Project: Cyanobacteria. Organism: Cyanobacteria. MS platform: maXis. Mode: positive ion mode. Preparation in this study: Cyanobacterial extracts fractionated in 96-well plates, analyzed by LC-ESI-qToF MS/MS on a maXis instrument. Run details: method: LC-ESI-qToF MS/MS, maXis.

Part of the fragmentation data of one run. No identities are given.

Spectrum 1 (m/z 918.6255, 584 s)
830.542:100 494.565:84 509.154:84 226.948:76 503.254:75 362.928:68 871.431:67 664.401:65 469.115:64 621.217:64 749.392:64 570.778:63 856.525:63 914.741:63 353.092:61 915.608:61 375.904:60 517.170:60 133.098:59 273.961:59 467.547:59 665.438:59

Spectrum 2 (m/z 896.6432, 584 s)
572.522:100 554.512:46 573.530:44 282.280:37 893.464:35 536.496:22 300.287:21 264.266:17 894.474:17 574.525:16 555.518:12 272.255:11 848.436:10 655.265:10 265.249:9 318.297:9 149.139:9 735.575:9 896.637:9 283.281:9 255.251:9 174.125:9

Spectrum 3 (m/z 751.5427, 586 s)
751.534:100 282.279:16 313.279:16 495.290:15 682.523:15 497.309:13 561.436:13 681.523:13 198.977:12 247.173:11 332.823:11 265.272:11 397.055:10 371.184:10 322.269:10 157.101:10 341.252:10 463.216:10 567.323:10 748.430:10 440.340:9 749.461:9

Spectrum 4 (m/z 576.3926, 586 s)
573.391:100 220.936:66 265.279:50 277.183:50 340.312:45 569.311:43 203.103:41 313.272:40 565.395:40 313.163:39 385.836:38 518.498:38 323.987:36 515.141:36 573.345:35 574.527:34 509.330:33 574.393:33 346.812:32 125.132:32 143.938:32 383.054:30

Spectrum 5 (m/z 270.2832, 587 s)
270.280:100 219.207:17 163.148:11 149.135:9 238.222:9 153.131:6 147.116:6 112.105:6 137.129:6 167.153:6 233.183:6 205.224:5 172.044:5 252.233:5 139.108:5 237.224:5 135.115:5 252.265:5 177.164:5 185.152:5 242.139:5 140.952:4

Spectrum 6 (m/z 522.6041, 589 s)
522.597:100 270.317:6 520.449:5 520.576:4 270.269:4 276.948:3 519.006:3 151.144:2 495.727:2 264.032:2 454.292:2 242.220:2 270.226:2 451.477:2 490.119:2 226.269:2 414.012:2 420.223:2 381.038:2 502.552:2 123.077:2 211.102:2

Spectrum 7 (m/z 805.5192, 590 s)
759.460:100 497.307:61 739.536:47 760.472:46 569.323:43 313.284:41 226.948:38 740.534:37 503.248:31 740.592:31 677.436:28 678.428:28 314.305:27 803.557:27 185.040:26 111.119:25 787.489:25 252.879:25 769.321:25 570.339:24 259.088:23 571.345:23

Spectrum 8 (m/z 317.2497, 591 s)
314.344:100 315.223:71 189.162:59 315.164:57 166.053:56 274.110:52 273.856:50 105.069:48 176.111:48 299.201:48 269.222:47 301.143:47 304.227:46 235.135:42 161.117:40 295.235:38 147.119:37

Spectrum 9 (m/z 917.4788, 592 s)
917.471:100 583.253:75 778.541:57 362.929:54 226.946:53 537.247:50 373.281:49 467.530:46 789.991:44 584.269:43 331.089:40 493.115:39 200.955:36 900.449:36 377.256:35 677.978:35 379.024:34 799.138:34 854.492:34 661.224:33 166.084:33 777.544:33

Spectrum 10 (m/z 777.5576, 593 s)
497.300:100 639.360:91 264.259:69 760.689:67 252.888:49 609.875:48 387.228:45 575.572:44 491.128:44 773.453:44 324.875:43 435.347:43 532.430:43 775.400:43 243.084:42 249.054:42 368.058:42 649.363:42 415.385:41 568.304:41 599.967:41 708.299:41

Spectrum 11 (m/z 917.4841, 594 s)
831.407:100 583.256:87 917.475:84 777.546:79 329.027:73 524.164:65 583.324:62 470.210:61 226.944:60 776.369:60 514.232:59 249.032:57 737.180:57 803.385:57 527.249:56 791.350:56 466.522:55 556.213:55 751.390:55 845.673:55 894.650:55 831.544:54

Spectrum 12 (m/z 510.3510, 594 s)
510.344:100 508.580:95 499.356:10 411.347:9 155.106:7 256.305:7 142.943:6 270.252:6 214.065:6 508.391:6 269.307:6 508.822:6 313.215:6 463.220:5 502.400:5 508.345:5 374.874:5 140.156:5 226.940:5 331.158:5 467.242:5 508.701:5

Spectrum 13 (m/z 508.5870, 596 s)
508.579:100 226.951:11 169.197:10 361.792:10 102.091:9 306.896:8 110.867:8 307.148:7 465.342:7 503.284:7 168.956:7 453.123:7 461.525:7 506.423:7 345.179:7 256.302:6 419.296:6 505.308:6 154.970:6 241.130:6 505.366:6 294.155:6

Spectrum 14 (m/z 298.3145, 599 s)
298.310:100 257.248:14 258.254:6 250.876:4 107.049:3 102.115:3 98.128:3 257.147:3 184.889:3

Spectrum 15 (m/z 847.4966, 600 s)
813.478:100 587.466:51 829.479:39 814.476:36 830.477:29 715.374:25 815.482:25 588.465:20 847.485:16 777.552:16 716.365:15 843.583:15 844.590:15 603.453:14 711.532:14 717.370:13 583.239:13 845.559:13 508.363:12 226.951:12 712.532:11 575.239:11

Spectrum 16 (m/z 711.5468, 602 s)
243.164:100 280.240:97 572.787:94 178.013:92 549.302:90 226.948:86 243.209:86 628.466:84 431.071:83 585.485:79 117.069:76 550.520:76 697.956:76 314.284:75 465.218:75 517.352:73 420.259:71 694.612:71 695.614:71 229.155:70 354.107:70 431.914:70

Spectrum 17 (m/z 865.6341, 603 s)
767.357:100 583.248:97 768.363:79 471.118:70 270.985:69 226.950:68 725.342:66 755.348:51 246.766:46 863.597:43 459.054:41 769.380:41 862.464:39 861.491:39 168.953:38 662.335:37 729.398:36 605.283:35 702.544:35 286.983:35 125.930:34 222.112:34

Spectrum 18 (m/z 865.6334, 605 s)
865.621:100 767.365:25 583.250:21 655.272:21 749.339:20 584.242:14 226.953:13 768.362:12 861.494:12 270.988:11 501.098:11 683.299:10 642.278:9 669.298:9 852.455:9 557.161:9 769.361:9 473.068:9 728.791:8 851.463:8 365.234:8 863.489:8

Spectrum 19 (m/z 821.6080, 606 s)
821.597:100 313.275:15 751.530:12 818.560:11 583.896:8 776.564:8 819.583:7 533.833:7 775.549:7 817.506:7 577.537:7 384.243:6 573.426:6 752.532:6 224.873:6 512.335:6 638.491:6 416.871:6 613.247:6 817.568:6 613.489:6 695.380:6

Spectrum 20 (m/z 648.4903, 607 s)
627.596:100 260.243:52 628.590:43 626.579:39 630.473:38 646.437:35 261.237:32 645.464:30 445.723:28 243.940:23 276.266:22 226.953:22 378.893:22 473.973:22 401.182:21 646.536:21 253.201:20 442.899:20 507.234:20 556.477:20 266.258:19 510.355:19

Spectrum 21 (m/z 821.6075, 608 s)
818.554:100 581.289:79 819.551:72 545.382:64 539.280:60 817.565:52 243.162:51 752.540:50 353.179:49 302.208:47 499.158:47 634.885:46 674.345:46 460.252:45 527.131:45 638.382:45 317.240:44 335.202:43 477.168:42 691.457:42 349.262:41 234.117:40

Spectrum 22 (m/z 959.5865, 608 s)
959.573:100 657.347:23 791.569:23 658.331:17 658.367:15 311.271:14 957.731:14 711.530:12 404.017:12 393.920:11 226.955:11 955.653:11 214.141:11 175.119:11 659.332:11 466.528:10 483.033:10 792.556:10 797.531:10 257.230:10 611.420:10 215.138:9

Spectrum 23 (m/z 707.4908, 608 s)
707.483:100 285.247:78 549.315:65 704.494:65 483.331:62 467.523:58 226.952:56 394.295:54 178.020:50 239.064:46 417.270:45 251.141:42 301.219:41 569.401:41 444.261:40 451.279:39 455.168:39 261.094:38 337.169:38 609.429:36 705.487:36 644.545:34

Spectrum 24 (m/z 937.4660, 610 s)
466.534:100 467.538:38 468.543:20 345.026:19 892.447:18 769.354:14 158.966:14 768.364:13 256.971:13 226.952:11 324.990:11 660.815:10 125.092:10 481.254:9 870.471:9 935.533:9 157.090:9 666.599:9 369.201:9 667.416:9 515.918:8 625.260:8

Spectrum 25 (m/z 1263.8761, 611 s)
791.549:100 792.547:84 793.556:24 792.072:9 721.930:9 794.189:8 540.299:8 858.397:7 1154.193:7 622.791:7 456.825:7 616.218:7 794.551:7 922.705:7 1220.651:7 765.552:6 893.455:6 760.809:6 814.515:6 430.914:6 473.193:6 569.182:6

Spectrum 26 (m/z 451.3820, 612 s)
451.375:100 413.270:15 449.367:6 425.834:5 165.116:4 207.173:4 331.209:4 267.081:4 308.261:4 274.090:4 226.952:4 416.843:4 381.294:3 293.050:3 372.182:3 316.843:3 408.900:3 410.076:3 269.114:3 200.203:3 447.455:3 382.301:3

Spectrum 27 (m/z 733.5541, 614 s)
666.581:100 182.080:63 226.954:63 375.367:59 355.238:52 419.288:51 241.013:50 466.550:50 405.210:49 508.413:48 195.004:47 522.825:47 263.131:46 509.369:46 362.924:45 631.418:43 631.458:43 396.356:42 260.155:41 638.751:41 314.241:40 158.963:39

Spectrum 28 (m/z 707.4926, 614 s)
707.485:100 435.281:72 549.311:45 436.281:44 451.272:38 462.294:33 466.536:27 705.494:24 673.474:19 522.607:19 704.596:19 185.046:18 271.234:18 452.284:18 550.307:18 611.453:18 563.337:17 565.702:17 240.062:17 304.255:17 622.408:16 279.234:16

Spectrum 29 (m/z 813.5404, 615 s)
264.268:100 311.256:75 694.620:59 811.584:58 540.289:57 420.344:56 724.622:56 778.777:55 477.324:54 350.370:53 539.300:53 545.387:53 796.523:52 578.862:49 218.926:48 466.528:48 284.245:47 477.206:47 664.606:47 142.936:46 337.984:46 362.936:45

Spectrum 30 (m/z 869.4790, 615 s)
767.361:100 583.258:41 768.359:27 867.512:24 584.256:22 226.954:21 867.566:19 329.026:17 866.496:16 511.136:16 655.280:16 769.361:14 851.453:13 515.863:13 362.930:12 111.083:12 315.244:12 162.076:12 699.349:11 235.990:11 512.100:11 149.129:11

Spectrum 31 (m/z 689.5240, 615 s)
689.517:100 89.064:7 135.120:5 138.018:5 355.295:5 102.085:5 614.810:5 464.393:5 216.918:5 158.964:5 550.497:5 673.467:5 200.975:5 686.490:5 328.126:5 622.190:5 687.416:5 226.955:5 467.373:5 549.487:4 652.506:4 156.030:4

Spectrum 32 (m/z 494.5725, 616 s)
494.566:100 492.547:4 270.318:4 151.102:2 242.282:2 374.216:2 270.291:2 481.263:2 226.958:2 476.455:2 254.286:1 283.257:1 362.914:1 196.143:1 310.138:1 410.133:1 465.240:1 492.382:1 408.764:1 491.477:1 318.820:1 447.173:1

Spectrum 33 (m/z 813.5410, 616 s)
813.533:100 264.269:14 226.953:12 282.278:9 694.608:8 654.610:7 795.525:7 811.568:7 143.079:6 305.212:6 809.604:6 341.124:6 314.284:6 811.518:6 405.302:6 810.671:6 195.069:6 261.226:6 262.256:6 404.758:6 430.908:6 729.507:6

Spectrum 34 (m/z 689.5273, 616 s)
689.518:100 687.443:7 687.510:6 621.413:6 549.488:6 411.145:6 264.155:5 647.540:5 392.326:4 672.620:4 262.176:4 336.935:4 438.520:4 556.782:4 605.480:4 672.579:4 466.533:4 584.927:4 436.285:4 647.368:4 208.125:4 661.476:4

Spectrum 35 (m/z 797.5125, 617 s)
793.552:100 794.557:61 264.268:14 795.557:14 792.547:8 794.689:5 497.285:5 797.520:5 777.694:4 425.256:4 566.920:4 509.406:4 767.572:4 265.275:4 111.119:3 749.540:3 299.243:3 511.182:3 569.293:3 371.135:3 437.225:3 527.300:3

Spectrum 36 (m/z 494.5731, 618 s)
492.549:100 226.954:92 242.283:44 426.804:28 491.424:27 309.801:26 381.349:26 288.919:25 157.083:25 249.261:25 271.323:24 452.788:24 289.928:24 300.701:23 446.462:23 265.275:23 281.290:22 472.256:22 474.792:22 281.267:21 356.906:21 362.930:21

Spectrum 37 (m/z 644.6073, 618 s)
626.591:100 627.592:53 260.239:45 609.561:25 362.924:19 232.213:19 642.954:17 508.503:17 612.808:16 215.184:16 204.011:14 596.609:14 628.557:14 235.092:14 608.579:14 642.293:13 107.967:13 628.322:13 263.237:12 191.141:12 465.325:12 158.960:12

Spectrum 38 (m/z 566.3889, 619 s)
288.083:100 430.915:79 226.952:67 362.930:46 289.092:39 523.277:29 307.225:28 158.963:23 564.474:18 313.274:17 215.181:16 549.476:15 314.278:15 563.462:14 548.499:13 551.510:13 498.908:12 564.382:12 564.616:12 294.937:12 545.451:11 411.427:11

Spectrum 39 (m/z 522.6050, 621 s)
270.312:100 520.585:94 142.938:85 184.891:63 285.245:61 481.282:61 252.877:49 482.451:45 310.305:43 440.038:39 517.163:36 520.347:36 255.219:36 267.214:35 137.133:34 122.004:34 519.861:34 490.321:32 388.236:31 389.012:31 489.118:31 518.774:31

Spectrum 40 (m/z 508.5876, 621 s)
308.268:100 226.954:80 158.032:72 438.153:65 252.963:61 257.281:61 453.788:60 483.277:60 330.249:59 158.959:56 471.795:56 309.256:55 371.155:53 256.297:52 314.943:52 205.007:51 300.349:51 50.023:49 285.330:49 487.794:49 477.571:48 142.940:47

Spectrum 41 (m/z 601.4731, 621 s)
599.492:100 273.184:55 351.258:51 488.810:51 153.048:50 362.923:50 331.306:49 158.963:47 317.226:46 259.209:45 277.269:45 378.234:45 294.941:43 346.237:43 467.435:42 580.385:42 283.279:41 313.269:41 178.935:40 362.250:40 418.376:40 337.866:39

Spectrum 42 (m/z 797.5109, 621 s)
793.554:100 794.556:39 797.502:16 795.553:12 695.400:11 264.267:9 696.397:7 792.548:4 749.536:4 795.696:4 777.731:3 765.546:3 519.378:3 320.863:3 612.556:3 653.341:3 794.684:2 152.116:2 420.316:2 471.104:2 149.003:2 535.272:2

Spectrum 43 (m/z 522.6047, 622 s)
522.597:100 270.316:2 520.581:2 184.889:1 388.848:1 520.430:1 334.313:1 462.354:1 488.842:1 285.149:1 317.912:1 433.479:1 438.812:1 442.296:1 253.271:1 340.377:1 362.194:1 464.525:1 486.271:1 507.566:1 397.336:1 519.830:1

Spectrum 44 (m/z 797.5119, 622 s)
793.553:100 794.553:59 795.557:24 695.391:7 749.531:6 264.266:6 282.284:5 792.559:5 759.706:5 480.242:5 568.307:5 696.408:5 149.132:5 519.370:4 776.703:4 777.684:4 525.263:4 793.678:4 158.973:4 775.554:4 279.201:4 695.644:4

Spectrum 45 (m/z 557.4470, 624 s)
557.439:100 284.297:16 554.527:9 554.357:8 555.534:7 285.294:7 226.956:7 294.323:6 530.404:6 197.223:6 535.974:6 184.927:6 398.269:6 285.065:5 142.934:5 231.133:5 513.769:5 362.926:5 420.864:5 264.858:5 266.284:5 555.411:5

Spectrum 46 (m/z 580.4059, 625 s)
302.097:100 303.099:19 138.051:18 304.105:16 159.062:14 578.599:14 184.886:13 577.384:13 379.936:12 209.126:12 566.561:12 578.362:12 201.082:11 346.208:11 266.284:11 565.530:11 276.223:11 139.060:11 158.962:11 299.308:11 240.275:10 279.298:10

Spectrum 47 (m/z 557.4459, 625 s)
557.438:100 280.118:10 312.289:10 144.067:8 554.561:7 285.300:6 555.425:6 91.053:5 162.086:5 163.076:5 116.067:5 306.778:5 312.666:5 341.274:5 284.294:4 554.347:4 220.930:4 314.292:4 145.072:4 313.298:4 555.373:4 284.258:4

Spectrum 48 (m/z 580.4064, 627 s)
302.098:100 303.097:31 164.921:30 577.536:26 163.119:25 164.109:24 562.473:24 344.373:23 201.093:23 560.530:23 564.525:21 549.315:21 138.050:21 326.261:20 359.248:20 547.316:20 577.373:20 262.250:19 270.282:19 312.254:19 516.364:19 133.096:19

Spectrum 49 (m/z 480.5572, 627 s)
480.551:100 351.183:8 246.981:7 231.260:7 256.301:7 313.331:7 151.038:6 255.295:6 256.257:6 254.288:6 404.228:6 264.267:5 282.312:5 240.250:5 228.276:5 242.290:5 478.724:5 478.319:5

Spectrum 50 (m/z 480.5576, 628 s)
254.285:100 172.114:73 440.140:65 439.137:63 441.139:58 141.055:57 184.883:52 435.445:51 136.119:46 240.278:46 422.747:45 285.058:44 321.187:44 460.460:43 226.946:41 308.257:41 158.959:40 258.281:40 293.913:40 427.421:40 382.068:39 435.785:39

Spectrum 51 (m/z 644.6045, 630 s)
626.587:100 627.590:54 260.237:36 366.384:20 164.919:15 278.246:15 608.582:15 142.948:14 261.244:14 641.559:13 628.589:12 626.675:12 109.101:11 184.167:11 149.093:10 626.432:10 641.446:10 133.097:10 192.108:10 159.120:10 374.882:10 642.552:10

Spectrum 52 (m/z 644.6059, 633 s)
626.584:100 627.586:50 260.234:49 641.563:35 642.577:30 260.265:23 608.604:22 261.237:14 628.591:13 278.240:13 640.571:13 576.534:12 348.239:12 243.212:11 462.433:11 148.110:10 240.049:10 159.117:10 226.053:10 248.235:9 121.089:9 408.379:9

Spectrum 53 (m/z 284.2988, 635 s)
282.169:100 118.967:83 247.169:77 266.281:75 186.092:71 216.919:71 151.148:69 263.880:69 243.132:67 264.151:67 215.875:62 268.300:48

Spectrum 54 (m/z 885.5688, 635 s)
609.265:100 593.278:84 814.530:79 657.341:60 631.320:57 723.567:56 767.352:52 882.538:52 198.979:50 883.479:48 816.527:46 366.105:45 813.524:45 407.055:44 753.561:44 767.234:44 467.528:44 532.212:43 879.847:43 575.271:41 466.539:40 836.493:40

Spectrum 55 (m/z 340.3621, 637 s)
338.339:100 109.100:31 128.108:30 175.135:29 338.269:29 140.114:24 237.117:24 262.275:22 204.950:21 273.066:21 302.973:21 321.309:15

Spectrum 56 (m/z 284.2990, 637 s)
98.093:100 181.162:84 282.175:84 217.025:80

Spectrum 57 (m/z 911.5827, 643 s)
911.570:100 657.343:20 909.545:10 494.569:10 909.637:10 226.949:9 749.520:8 286.009:8 430.923:7 537.476:7 495.573:6 588.276:6 548.505:6 558.276:6 579.241:6 630.209:6 660.360:6 158.961:6 281.050:6 569.258:6 642.575:6 711.523:6

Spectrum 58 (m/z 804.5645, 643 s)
802.489:100 522.606:82 498.902:79 579.305:70 566.902:65 739.528:64 147.075:58 524.274:57 430.911:56 667.576:56 582.435:54 146.113:52 362.927:52 373.231:51 466.231:51 156.092:50 466.521:49 519.305:49 567.536:49 763.628:49 159.077:48 339.247:48

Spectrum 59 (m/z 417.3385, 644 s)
417.333:100 415.280:3 376.344:3 415.184:3 353.807:3 217.130:2 281.905:2 266.785:2 400.743:2 282.975:2 127.859:2 342.378:2 414.266:2 413.279:2 414.328:2 226.951:2 347.179:2 414.222:2 228.954:2 412.054:2 280.900:2 294.951:2

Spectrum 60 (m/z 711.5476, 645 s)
711.540:100 577.530:16 226.954:13 709.537:13 242.926:11 707.656:10 709.500:10 266.258:9 365.196:9 704.407:9 653.367:9 237.102:8 709.142:8 571.459:8 208.122:8 370.249:8 388.860:8 178.013:8 495.261:8 560.427:8 585.885:8 646.421:8
